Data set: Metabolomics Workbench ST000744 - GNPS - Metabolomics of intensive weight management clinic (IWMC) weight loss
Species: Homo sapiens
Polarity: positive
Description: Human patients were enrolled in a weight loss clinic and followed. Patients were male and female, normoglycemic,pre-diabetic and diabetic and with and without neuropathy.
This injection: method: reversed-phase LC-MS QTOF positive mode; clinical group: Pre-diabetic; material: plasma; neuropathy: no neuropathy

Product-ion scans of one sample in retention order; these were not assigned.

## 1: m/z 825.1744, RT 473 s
- (184.073, 66)
- (640.588, 8)
- (641.606, 69)
- (642.608, 47)
- (765.597, 90)
- (766.602, 100)
- (779.609, 8)
- (812.680, 13)
- (813.696, 10)
- (825.184, 10)

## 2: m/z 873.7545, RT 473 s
- (184.073, 10)
- (814.586, 7)
- (815.700, 100)
- (873.757, 25)

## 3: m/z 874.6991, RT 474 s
- (184.073, 30)
- (815.593, 14)
- (815.711, 5)
- (816.636, 18)
- (816.698, 100)

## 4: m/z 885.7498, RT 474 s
- (184.073, 10)
- (825.673, 19)
- (827.699, 100)
- (885.744, 22)

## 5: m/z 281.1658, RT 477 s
- (121.029, 4)
- (122.031, 3)
- (123.035, 5)
- (149.024, 51)
- (150.026, 78)
- (151.028, 100)
- (206.089, 8)
- (207.092, 16)
- (281.167, 18)

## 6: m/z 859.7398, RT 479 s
- (184.072, 15)
- (801.688, 100)
- (859.734, 29)

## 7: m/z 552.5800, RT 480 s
- (264.268, 8)
- (268.303, 22)
- (282.282, 2)
- (284.296, 10)
- (286.314, 2)
- (504.510, 1)
- (516.531, 2)
- (534.560, 35)
- (535.540, 5)
- (552.572, 100)

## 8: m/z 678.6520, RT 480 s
- (59.062, 10)
- (580.520, 2)
- (580.553, 4)
- (602.588, 4)
- (643.536, 5)
- (643.557, 3)
- (660.625, 3)
- (661.460, 3)
- (661.575, 5)
- (678.652, 100)

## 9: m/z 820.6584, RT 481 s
- (184.074, 4)
- (361.281, 2)
- (460.347, 2)
- (577.531, 3)
- (600.618, 3)
- (679.628, 2)
- (719.512, 4)
- (761.563, 3)
- (762.606, 13)
- (820.664, 100)

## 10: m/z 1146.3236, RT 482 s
- (355.071, 14)
- (371.099, 5)
- (429.089, 10)
- (445.134, 15)
- (503.115, 14)
- (835.154, 5)
- (835.635, 5)
- (1111.308, 14)
- (1111.349, 6)
- (1146.340, 100)

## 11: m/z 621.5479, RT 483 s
- (262.253, 19)
- (263.256, 15)
- (339.291, 40)
- (585.581, 7)
- (603.509, 4)
- (603.590, 100)
- (621.553, 64)

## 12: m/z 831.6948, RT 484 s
- (184.073, 12)
- (185.077, 2)
- (576.504, 1)
- (651.652, 3)
- (669.667, 6)
- (772.504, 1)
- (775.560, 2)
- (788.565, 1)
- (825.707, 1)
- (831.705, 100)

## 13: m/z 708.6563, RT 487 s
- (88.113, 17)
- (429.244, 5)
- (430.246, 7)
- (602.612, 4)
- (603.596, 7)
- (648.470, 4)
- (667.205, 4)
- (673.584, 7)
- (691.673, 7)
- (708.663, 100)

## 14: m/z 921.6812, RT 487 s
- (301.141, 7)
- (643.529, 100)
- (823.661, 4)
- (839.669, 5)
- (839.707, 4)
- (921.684, 42)

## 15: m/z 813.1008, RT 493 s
- (184.073, 100)
- (185.076, 8)
- (628.526, 5)
- (632.645, 9)
- (787.615, 7)
- (794.702, 6)
- (795.701, 4)

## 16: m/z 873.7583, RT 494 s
- (184.073, 14)
- (815.705, 100)
- (873.758, 20)

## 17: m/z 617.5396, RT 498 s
- (250.254, 13)
- (251.253, 10)
- (262.254, 100)
- (263.255, 76)
- (264.271, 4)
- (280.266, 19)
- (281.269, 12)
- (582.546, 11)
- (587.597, 6)
- (599.596, 39)

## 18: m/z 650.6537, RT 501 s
- (252.269, 4)
- (264.268, 29)
- (265.269, 5)
- (266.285, 4)
- (282.280, 6)
- (614.621, 12)
- (632.634, 100)

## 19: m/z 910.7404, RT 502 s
- (184.073, 5)
- (492.375, 13)
- (632.599, 19)
- (669.642, 3)
- (793.644, 5)
- (852.687, 100)

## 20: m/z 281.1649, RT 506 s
- (121.028, 3)
- (122.033, 4)
- (149.023, 61)
- (150.026, 90)
- (151.029, 100)
- (205.086, 4)
- (206.087, 7)
- (207.090, 16)
- (281.164, 25)

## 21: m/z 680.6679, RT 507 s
- (59.063, 14)
- (383.317, 6)
- (407.316, 9)
- (495.268, 10)
- (551.330, 11)
- (575.506, 10)
- (604.604, 5)
- (607.394, 16)
- (663.455, 50)
- (680.667, 100)

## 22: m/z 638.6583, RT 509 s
- (59.063, 4)
- (280.297, 2)
- (283.262, 3)
- (339.290, 24)
- (341.308, 4)
- (565.251, 2)
- (603.537, 29)
- (620.630, 17)
- (621.312, 19)
- (638.649, 100)

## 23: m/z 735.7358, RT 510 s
- (88.112, 15)
- (184.069, 2)
- (264.267, 2)
- (600.606, 1)
- (610.259, 1)
- (612.618, 1)
- (630.620, 13)
- (648.634, 6)
- (735.731, 100)

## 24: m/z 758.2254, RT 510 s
- (147.065, 1)
- (184.072, 8)
- (221.084, 3)
- (281.050, 15)
- (341.019, 7)
- (355.067, 5)
- (415.038, 5)
- (429.089, 8)
- (503.109, 13)
- (758.224, 100)

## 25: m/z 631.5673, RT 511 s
- (250.252, 9)
- (262.253, 100)
- (263.257, 74)
- (264.270, 26)
- (265.272, 18)
- (280.264, 11)
- (281.269, 10)
- (601.616, 14)
- (613.614, 49)
- (631.559, 45)

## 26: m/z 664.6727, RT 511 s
- (59.062, 12)
- (495.266, 2)
- (496.272, 4)
- (552.335, 4)
- (606.619, 2)
- (608.399, 7)
- (629.536, 2)
- (646.642, 5)
- (662.541, 1)
- (664.675, 100)

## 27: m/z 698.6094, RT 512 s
- (257.221, 4)
- (295.223, 8)
- (369.352, 100)
- (645.538, 8)
- (662.654, 11)
- (671.624, 7)
- (680.660, 5)
- (680.682, 4)
- (681.458, 4)
- (696.368, 5)

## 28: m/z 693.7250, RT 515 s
- (88.112, 30)
- (396.351, 7)
- (414.267, 10)
- (415.276, 11)
- (579.539, 5)
- (606.615, 10)
- (658.584, 13)
- (658.615, 6)
- (676.589, 7)
- (693.720, 100)

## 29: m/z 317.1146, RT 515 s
- (88.114, 4)
- (98.975, 2)
- (128.953, 3)
- (136.923, 1)
- (210.992, 4)
- (256.955, 5)
- (256.975, 10)
- (282.245, 2)
- (317.118, 100)

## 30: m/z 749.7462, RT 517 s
- (88.113, 13)
- (430.333, 8)
- (431.341, 8)
- (632.642, 11)
- (644.630, 9)
- (650.661, 16)
- (689.633, 10)
- (691.653, 14)
- (708.365, 9)
- (749.750, 100)
